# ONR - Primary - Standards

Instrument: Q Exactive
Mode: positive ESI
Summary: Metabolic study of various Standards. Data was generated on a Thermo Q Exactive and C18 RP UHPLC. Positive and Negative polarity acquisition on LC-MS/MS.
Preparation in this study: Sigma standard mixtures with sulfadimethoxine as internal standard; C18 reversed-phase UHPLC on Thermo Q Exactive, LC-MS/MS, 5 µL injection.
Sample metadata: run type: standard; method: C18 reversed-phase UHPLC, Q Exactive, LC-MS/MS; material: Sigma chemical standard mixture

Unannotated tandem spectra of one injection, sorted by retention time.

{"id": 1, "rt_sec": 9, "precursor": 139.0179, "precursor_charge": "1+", "mz": [56.9428, 56.9653, 72.9375, 74.0968, 79.9491, 80.9453, 90.9479, 98.9556, 113.9639, 114.0886, 114.9710, 115.9702, 116.9658], "intensity": [7, 22, 18, 49, 4, 24, 5, 8, 13, 4, 5, 17, 100]}

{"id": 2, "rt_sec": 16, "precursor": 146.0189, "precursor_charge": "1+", "mz": [55.9349, 72.9376, 84.9596, 87.0443, 88.9686, 90.9478, 97.0078, 113.9639, 121.9663, 122.0194, 123.0032, 123.0226, 123.9644, 124.0149, 128.0193, 128.9509, 146.0193], "intensity": [5, 6, 4, 6, 8, 5, 13, 7, 7, 100, 5, 5, 8, 5, 12, 31, 22]}

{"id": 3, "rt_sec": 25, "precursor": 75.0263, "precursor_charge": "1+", "mz": [56.9653, 62.9902, 75.0264], "intensity": [7, 100, 77]}

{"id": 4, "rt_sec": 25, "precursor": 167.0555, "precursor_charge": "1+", "mz": [84.9599, 102.9704, 120.9807, 143.9970, 149.0451, 167.0556], "intensity": [100, 16, 6, 5, 12, 34]}

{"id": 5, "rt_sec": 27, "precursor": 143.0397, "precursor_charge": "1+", "mz": [78.9973, 84.9599, 97.0078, 102.0131, 102.9704, 120.0237], "intensity": [7, 36, 22, 9, 5, 100]}

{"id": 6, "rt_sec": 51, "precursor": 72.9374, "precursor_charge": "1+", "mz": [55.0548, 55.9350, 56.0582, 57.0579, 72.9375], "intensity": [30, 19, 2, 13, 100]}

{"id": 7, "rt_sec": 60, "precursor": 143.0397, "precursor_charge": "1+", "mz": [78.9974, 79.0181, 84.9599, 97.0078, 102.0132, 102.9703, 120.0237], "intensity": [6, 7, 38, 25, 7, 7, 100]}

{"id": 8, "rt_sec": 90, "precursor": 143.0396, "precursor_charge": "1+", "mz": [78.9973, 84.9599, 97.0077, 102.0130, 102.9703, 120.0237], "intensity": [6, 40, 23, 8, 7, 100]}

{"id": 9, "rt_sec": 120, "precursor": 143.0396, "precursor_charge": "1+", "mz": [78.9973, 79.0182, 84.9599, 97.0077, 102.0131, 102.9703, 120.0237], "intensity": [6, 5, 33, 25, 7, 4, 100]}

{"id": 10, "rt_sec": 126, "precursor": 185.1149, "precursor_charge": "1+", "mz": [84.9599, 102.9703, 125.9861, 143.9972, 162.0075, 185.1150], "intensity": [100, 15, 12, 21, 13, 54]}

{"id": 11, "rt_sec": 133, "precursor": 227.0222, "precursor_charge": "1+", "mz": [72.8938, 90.9765, 91.0450, 143.9965, 162.0085, 227.0221], "intensity": [13, 22, 13, 15, 16, 100]}

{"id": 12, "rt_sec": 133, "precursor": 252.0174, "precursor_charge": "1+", "mz": [188.9199, 229.0013, 229.0228, 230.0033, 247.0116], "intensity": [5, 100, 4, 15, 24]}

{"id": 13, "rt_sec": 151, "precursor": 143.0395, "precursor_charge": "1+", "mz": [70.0129, 78.9972, 79.0181, 84.9598, 88.0233, 97.0076, 102.0130, 102.9703, 120.0236], "intensity": [7, 6, 31, 25, 11, 25, 8, 5, 100]}

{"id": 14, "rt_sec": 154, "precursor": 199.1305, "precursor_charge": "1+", "mz": [55.9349, 74.0967, 88.9685, 97.0077, 100.0756, 106.9921, 116.9618, 117.9592, 125.0026, 125.9605, 128.9505, 134.9726, 135.9450, 146.9613, 153.9563, 158.0032, 158.9613, 176.0138, 176.9815, 199.1303], "intensity": [9, 100, 20, 5, 26, 29, 9, 6, 60, 4, 57, 6, 11, 37, 9, 37, 27, 10, 20, 57]}

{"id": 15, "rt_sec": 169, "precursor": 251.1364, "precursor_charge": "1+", "mz": [69.0804, 76.9073, 156.8019, 167.9531, 173.1269, 186.9199, 191.1038, 204.9316, 242.7520, 251.1379], "intensity": [6, 6, 6, 7, 7, 15, 28, 9, 7, 100]}

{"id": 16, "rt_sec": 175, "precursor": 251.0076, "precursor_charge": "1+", "mz": [56.9653, 84.9596, 186.9191, 205.0029, 206.9823, 223.0131, 224.9926, 227.0349, 228.0360, 229.0130, 229.0325, 231.0102, 232.9282, 241.0236, 243.0024, 251.0084], "intensity": [9, 5, 5, 4, 4, 100, 41, 82, 13, 10, 24, 25, 4, 90, 22, 10]}

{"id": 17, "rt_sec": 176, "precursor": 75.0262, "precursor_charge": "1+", "mz": [56.9653, 57.9352, 58.0657, 59.0735, 62.9902, 69.2779, 72.9373, 75.0264], "intensity": [100, 12, 9, 10, 93, 7, 9, 64]}

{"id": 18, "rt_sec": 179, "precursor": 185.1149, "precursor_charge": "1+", "mz": [84.9598, 102.9703, 120.9650, 143.9967, 162.0073, 185.1151], "intensity": [100, 21, 4, 10, 8, 69]}

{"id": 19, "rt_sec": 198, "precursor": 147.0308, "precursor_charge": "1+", "mz": [64.9277, 78.9974, 97.0077, 105.9539, 119.0856, 120.0236, 122.0196, 123.0228, 123.9645, 124.0149, 128.9506, 130.0077, 130.0288], "intensity": [18, 4, 17, 5, 5, 11, 18, 9, 100, 80, 12, 5, 21]}

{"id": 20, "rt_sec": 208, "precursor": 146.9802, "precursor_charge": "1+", "mz": [64.9277, 97.0074, 105.9538, 122.0191, 123.0228, 123.9644, 124.0150, 128.9509, 130.0287, 142.0253], "intensity": [17, 16, 9, 19, 15, 100, 63, 11, 15, 11]}

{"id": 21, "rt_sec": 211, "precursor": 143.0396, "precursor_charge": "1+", "mz": [56.9653, 60.9582, 70.0129, 78.9972, 79.0181, 84.9598, 88.0233, 97.0077, 102.0130, 120.0237], "intensity": [6, 4, 8, 6, 39, 14, 13, 25, 8, 100]}

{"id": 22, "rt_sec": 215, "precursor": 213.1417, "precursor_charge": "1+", "mz": [84.9601, 88.0758, 90.9033, 129.0479, 131.0272, 131.9299, 145.0428, 147.0226, 149.9404, 173.0013, 179.0999, 195.1313, 197.1100, 213.1420], "intensity": [2, 2, 3, 34, 10, 11, 51, 2, 25, 2, 10, 30, 11, 100]}

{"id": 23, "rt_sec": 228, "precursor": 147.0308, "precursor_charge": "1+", "mz": [64.9276, 97.0075, 105.9539, 122.0190, 123.0227, 123.9644, 124.0150, 130.0287], "intensity": [19, 11, 7, 15, 7, 100, 59, 10]}

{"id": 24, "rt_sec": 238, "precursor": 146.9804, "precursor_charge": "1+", "mz": [64.9276, 97.0079, 105.9539, 122.0193, 123.0232, 123.9645, 124.0150, 130.0293, 142.0259], "intensity": [19, 8, 11, 14, 9, 100, 55, 9, 6]}

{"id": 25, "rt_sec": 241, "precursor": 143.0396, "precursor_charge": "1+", "mz": [56.9653, 60.9581, 70.0129, 78.9972, 79.0181, 84.9598, 88.0232, 97.0076, 102.0130, 120.0236], "intensity": [7, 5, 9, 7, 43, 15, 15, 26, 8, 100]}

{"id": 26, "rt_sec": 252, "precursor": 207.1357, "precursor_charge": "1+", "mz": [84.9598, 102.9703, 125.9863, 143.9970], "intensity": [100, 13, 14, 23]}

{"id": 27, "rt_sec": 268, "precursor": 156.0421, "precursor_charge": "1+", "mz": [56.9654, 72.9374, 73.9379, 74.0967, 74.9379, 90.9477, 113.9638, 114.9656, 115.9640, 131.9743, 132.9765, 133.9745, 156.0422], "intensity": [6, 81, 8, 6, 7, 28, 100, 16, 26, 41, 8, 7, 33]}

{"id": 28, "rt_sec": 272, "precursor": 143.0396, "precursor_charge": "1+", "mz": [56.9653, 60.9582, 70.0129, 78.9973, 79.0181, 84.9599, 88.0233, 97.0077, 102.0130, 120.0237], "intensity": [9, 7, 13, 6, 56, 15, 22, 24, 8, 100]}

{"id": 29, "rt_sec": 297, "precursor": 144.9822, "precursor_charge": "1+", "mz": [62.9295, 84.9598, 97.0077, 103.9556, 121.9662, 122.0193, 144.9820], "intensity": [17, 4, 9, 8, 87, 100, 4]}

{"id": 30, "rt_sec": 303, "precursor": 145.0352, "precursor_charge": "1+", "mz": [62.9295, 97.0076, 103.9556, 121.9662, 122.0193], "intensity": [17, 8, 9, 93, 100]}

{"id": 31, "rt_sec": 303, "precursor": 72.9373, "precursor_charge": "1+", "mz": [55.0548, 55.9349, 56.0500, 57.0578, 59.5216, 64.7565, 71.0295, 72.9374], "intensity": [13, 19, 3, 2, 2, 1, 2, 100]}

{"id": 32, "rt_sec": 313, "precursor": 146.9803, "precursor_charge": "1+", "mz": [64.9277, 105.9538, 123.9645, 124.0150], "intensity": [19, 8, 100, 20]}

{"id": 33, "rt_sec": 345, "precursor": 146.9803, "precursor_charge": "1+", "mz": [64.9276, 105.9538, 123.9644, 124.0150, 146.9803], "intensity": [19, 9, 100, 13, 4]}

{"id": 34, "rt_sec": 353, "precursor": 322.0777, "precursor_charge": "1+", "mz": [281.0506, 283.0304, 299.0615, 300.0620], "intensity": [12, 15, 100, 14]}

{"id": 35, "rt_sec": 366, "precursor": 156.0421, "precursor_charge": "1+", "mz": [72.9374, 73.9379, 74.9379, 90.9478, 108.9583, 113.9638, 114.9659, 115.9641, 131.9743, 132.9765, 133.9747, 156.0423], "intensity": [82, 10, 12, 30, 5, 100, 17, 34, 41, 10, 10, 14]}

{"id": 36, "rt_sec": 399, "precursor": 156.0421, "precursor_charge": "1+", "mz": [72.9374, 73.9379, 74.9379, 90.9477, 92.9481, 108.9583, 113.9637, 114.9653, 115.9641, 131.9743, 132.9762, 133.9745, 156.0421], "intensity": [85, 11, 12, 29, 4, 4, 100, 17, 30, 40, 9, 8, 16]}

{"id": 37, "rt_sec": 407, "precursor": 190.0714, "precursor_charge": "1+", "mz": [121.0284, 149.0235, 149.0446, 150.0264, 167.0556, 169.0349], "intensity": [4, 100, 8, 5, 25, 11]}

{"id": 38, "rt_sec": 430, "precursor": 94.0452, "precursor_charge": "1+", "mz": [53.0391, 53.9980, 54.0344, 62.0243, 67.0546, 71.0294, 72.0280, 80.0345], "intensity": [14, 20, 4, 6, 5, 100, 5, 17]}

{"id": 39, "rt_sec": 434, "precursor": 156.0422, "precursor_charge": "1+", "mz": [72.9374, 73.9379, 74.9379, 90.9478, 108.9586, 113.9638, 114.9662, 115.9642, 131.9744, 132.9761, 133.9749, 156.0423], "intensity": [79, 10, 10, 29, 5, 100, 17, 29, 37, 9, 9, 15]}

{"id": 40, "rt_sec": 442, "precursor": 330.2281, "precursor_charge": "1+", "mz": [153.0037, 155.0192, 171.0141, 221.1027, 223.1173, 239.1135, 307.2112], "intensity": [22, 22, 100, 13, 4, 42, 14]}

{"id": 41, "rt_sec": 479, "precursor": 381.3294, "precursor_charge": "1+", "mz": [54.9448, 85.8792, 112.1183, 129.0476, 145.0429, 272.7840, 305.8711, 363.3170, 365.2952, 381.3297], "intensity": [2, 2, 3, 28, 34, 2, 3, 3, 4, 100]}

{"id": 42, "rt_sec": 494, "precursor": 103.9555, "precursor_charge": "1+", "mz": [58.0657, 62.9295], "intensity": [10, 100]}

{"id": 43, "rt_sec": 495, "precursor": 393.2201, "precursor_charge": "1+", "mz": [250.1784, 278.1634, 307.1352, 309.1510, 311.1666, 327.1628, 329.1778, 330.1814, 347.1873], "intensity": [5, 5, 23, 36, 29, 11, 100, 7, 20]}

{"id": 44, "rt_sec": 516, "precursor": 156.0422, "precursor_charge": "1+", "mz": [72.9375, 73.9378, 74.0966, 74.9379, 90.9478, 92.9482, 108.9583, 113.9638, 114.9666, 115.9642, 131.9744, 132.9760, 133.9751, 156.0423], "intensity": [81, 9, 5, 17, 27, 9, 5, 100, 19, 61, 40, 9, 17, 30]}

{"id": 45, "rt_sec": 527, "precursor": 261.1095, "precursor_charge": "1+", "mz": [59.0611, 76.9314, 111.0813, 157.1147, 261.1085], "intensity": [11, 11, 15, 15, 100]}

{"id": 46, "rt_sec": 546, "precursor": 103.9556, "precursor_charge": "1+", "mz": [58.0656, 61.0401, 62.9296], "intensity": [12, 5, 100]}

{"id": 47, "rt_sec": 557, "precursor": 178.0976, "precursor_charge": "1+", "mz": [57.9352, 72.9374, 98.9613, 113.9638, 116.9719, 131.9743, 139.9879, 148.9619, 171.9779], "intensity": [5, 10, 6, 13, 100, 4, 33, 14, 4]}

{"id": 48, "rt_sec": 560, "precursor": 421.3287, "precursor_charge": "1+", "mz": [60.0448, 71.0858, 91.9126, 145.9276, 146.9817, 421.3279], "intensity": [5, 8, 9, 7, 10, 100]}

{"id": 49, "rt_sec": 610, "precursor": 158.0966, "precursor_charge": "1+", "mz": [58.9452, 75.9490, 102.0916, 117.9596, 140.0631, 158.0966], "intensity": [2, 2, 13, 10, 2, 100]}

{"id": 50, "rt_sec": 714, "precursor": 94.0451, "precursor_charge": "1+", "mz": [62.0242, 71.0294, 72.0282, 80.0346], "intensity": [7, 100, 6, 12]}

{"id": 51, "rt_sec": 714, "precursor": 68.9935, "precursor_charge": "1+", "mz": [53.9395, 55.9349, 57.9353], "intensity": [6, 100, 15]}

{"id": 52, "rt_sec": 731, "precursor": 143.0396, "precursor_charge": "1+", "mz": [72.9374, 78.9972, 79.0181, 84.9599, 88.0233, 97.0077, 102.0131, 118.9675, 120.0237, 120.9650], "intensity": [5, 6, 12, 18, 5, 25, 8, 12, 100, 4]}

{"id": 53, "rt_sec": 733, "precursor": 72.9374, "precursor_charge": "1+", "mz": [55.0548, 55.9349, 72.9374], "intensity": [1, 19, 100]}
